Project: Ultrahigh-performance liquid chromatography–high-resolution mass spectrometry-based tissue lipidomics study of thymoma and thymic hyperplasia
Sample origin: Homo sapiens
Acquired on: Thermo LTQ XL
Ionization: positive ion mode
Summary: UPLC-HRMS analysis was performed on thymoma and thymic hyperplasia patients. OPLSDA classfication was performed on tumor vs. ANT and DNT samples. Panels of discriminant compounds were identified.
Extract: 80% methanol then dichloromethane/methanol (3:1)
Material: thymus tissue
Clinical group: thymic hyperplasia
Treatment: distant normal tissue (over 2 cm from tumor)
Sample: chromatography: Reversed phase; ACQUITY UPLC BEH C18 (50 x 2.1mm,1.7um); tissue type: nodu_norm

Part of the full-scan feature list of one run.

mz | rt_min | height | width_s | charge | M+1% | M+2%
338.334 | 10.78 | 5.2e3 | 7 | - | - | -
221.061 | 10.78 | 4.9e3 | 37 | - | - | -
522.600 | 10.78 | 2.9e3 | 9 | - | - | -
181.101 | 10.78 | 2.7e3 | 112 | - | - | -
330.264 | 10.80 | 3.1e3 | 23 | - | - | -
200.134 | 10.81 | 6.6e3 | 12 | - | - | -
796.583 | 10.83 | 1.3e4 | 14 | 1 | 49 | -
384.338 | 10.83 | 1.2e4 | 15 | - | - | -
429.392 | 10.83 | 9.6e3 | 72 | 1 | 26 | -
810.611 | 10.83 | 3.4e3 | 11 | - | - | -
128.070 | 10.83 | 2.6e3 | 27 | - | - | -
200.137 | 10.85 | 5.2e3 | 9 | - | - | -
429.480 | 10.85 | 3.9e3 | 11 | - | - | -
429.416 | 10.87 | 1.3e4 | 26 | 1 | 29 | -
788.646 | 10.87 | 6.4e3 | 8 | - | - | -
385.360 | 10.87 | 4.1e3 | 32 | - | - | -
813.673 | 10.88 | 9.8e3 | 20 | - | - | -
212.149 | 10.88 | 4.6e3 | 37 | - | - | -
762.622 | 10.88 | 3.8e3 | 6 | - | - | -
773.631 | 10.88 | 3.3e3 | 10 | - | - | -
115.086 | 10.88 | 3.3e3 | 25 | - | - | -
161.107 | 10.88 | 2.8e3 | 10 | - | - | -
384.373 | 10.92 | 4.9e3 | 32 | - | - | -
791.623 | 10.94 | 1.0e4 | 21 | - | - | -
384.372 | 10.94 | 4.6e3 | 30 | - | - | -
966.308 | 10.94 | 3.8e3 | 26 | - | - | -
339.328 | 10.94 | 3.2e3 | 14 | - | - | -
384.331 | 10.95 | 7.7e3 | 7 | - | - | -
429.386 | 10.95 | 5.5e3 | 11 | - | - | -
791.572 | 10.95 | 2.6e3 | 7 | - | - | -
198.261 | 10.97 | 8.6e3 | 19 | - | - | -
429.343 | 10.97 | 2.6e3 | 28 | - | - | -
179.064 | 10.97 | 2.6e3 | 19 | - | - | -
346.905 | 10.97 | 2.6e3 | 15 | - | - | -
592.565 | 10.99 | 8.1e3 | 13 | 1 | 36 | -
473.393 | 10.99 | 5.5e3 | 22 | - | - | -
385.339 | 10.99 | 4.0e3 | 7 | - | - | -
788.551 | 10.99 | 3.2e3 | 30 | - | - | -
429.374 | 11.00 | 4.9e3 | 32 | - | - | -
429.366 | 11.00 | 3.8e3 | 40 | - | - | -
139.058 | 11.00 | 3.1e3 | 23 | - | - | -
232.049 | 11.00 | 2.8e3 | 41 | - | - | -
429.239 | 11.00 | 2.6e3 | 14 | - | - | -
788.594 | 11.02 | 5.9e3 | 11 | - | - | -
182.165 | 11.02 | 4.4e3 | 12 | - | - | -
767.696 | 11.02 | 3.9e3 | 14 | - | - | -
429.376 | 11.02 | 3.8e3 | 64 | - | - | -
428.391 | 11.02 | 3.5e3 | 85 | - | - | -
200.134 | 11.04 | 6.1e3 | 9 | - | - | -
383.335 | 11.04 | 3.1e3 | 60 | - | - | -
273.254 | 11.06 | 1.3e4 | 366 | - | - | -
728.576 | 11.06 | 4.0e3 | 24 | - | - | -
789.664 | 11.06 | 3.0e3 | 26 | - | - | -
838.641 | 11.06 | 2.8e3 | 13 | - | - | -
160.181 | 11.09 | 3.3e3 | 41 | - | - | -
200.129 | 11.14 | 4.5e3 | 5 | - | - | -
662.571 | 11.14 | 3.2e3 | 30 | - | - | -
592.565 | 11.18 | 2.7e3 | 30 | - | - | -
130.122 | 11.18 | 2.6e3 | 120 | - | - | -
189.102 | 11.19 | 3.2e4 | 16 | - | - | -
800.525 | 11.19 | 3.9e3 | 49 | - | - | -
644.596 | 11.19 | 3.6e3 | 14 | - | - | -
109.076 | 11.21 | 7.3e3 | 12 | - | - | -
864.855 | 11.21 | 3.8e3 | 16 | - | - | -
966.292 | 11.21 | 2.8e3 | 17 | - | - | -
789.641 | 11.23 | 4.9e3 | 10 | - | - | -
779.575 | 11.23 | 3.8e3 | 20 | - | - | -
764.614 | 11.25 | 3.6e3 | 9 | - | - | -
145.017 | 11.25 | 3.5e3 | 18 | - | - | -
788.585 | 11.25 | 3.0e3 | 13 | - | - | -
863.852 | 11.26 | 7.2e3 | 13 | - | - | -
200.133 | 11.26 | 5.8e3 | 11 | - | - | -
772.628 | 11.26 | 2.8e3 | 8 | - | - | -
596.596 | 11.26 | 2.6e3 | 61 | - | - | -
816.537 | 11.26 | 2.6e3 | 8 | - | - | -
814.630 | 11.28 | 1.8e4 | 36 | 1 | 55 | 17
384.323 | 11.28 | 4.4e3 | 19 | - | - | -
338.324 | 11.28 | 3.9e3 | 21 | - | - | -
229.199 | 11.28 | 3.0e3 | 18 | - | - | -
198.264 | 11.30 | 8.4e3 | 8 | - | - | -
384.315 | 11.30 | 3.2e3 | 19 | - | - | -
429.366 | 11.30 | 3.0e3 | 7 | - | - | -
344.228 | 11.30 | 2.9e3 | 118 | - | - | -
812.616 | 11.30 | 2.8e3 | 25 | - | - | -
385.360 | 11.32 | 4.0e3 | 24 | - | - | -
111.055 | 11.32 | 3.9e3 | 31 | - | - | -
429.461 | 11.32 | 3.7e3 | 9 | - | - | -
166.086 | 11.32 | 3.7e3 | 34 | - | - | -
141.138 | 11.32 | 2.9e3 | 10 | - | - | -
239.147 | 11.32 | 2.6e3 | 86 | - | - | -
755.576 | 11.33 | 1.0e4 | 19 | 1 | 29 | -
117.146 | 11.35 | 2.8e3 | 34 | - | - | -
754.573 | 11.40 | 2.8e4 | 16 | - | - | -
151.035 | 11.40 | 1.2e4 | 76 | - | - | -
175.163 | 11.42 | 6.0e3 | 51 | - | - | -
200.137 | 11.42 | 5.8e3 | 28 | - | - | -
118.122 | 11.42 | 3.4e3 | 35 | - | - | -
780.633 | 11.42 | 3.2e3 | 60 | - | - | -
618.431 | 11.42 | 2.6e3 | 7 | - | - | -
813.685 | 11.42 | 2.6e3 | 5 | - | - | -
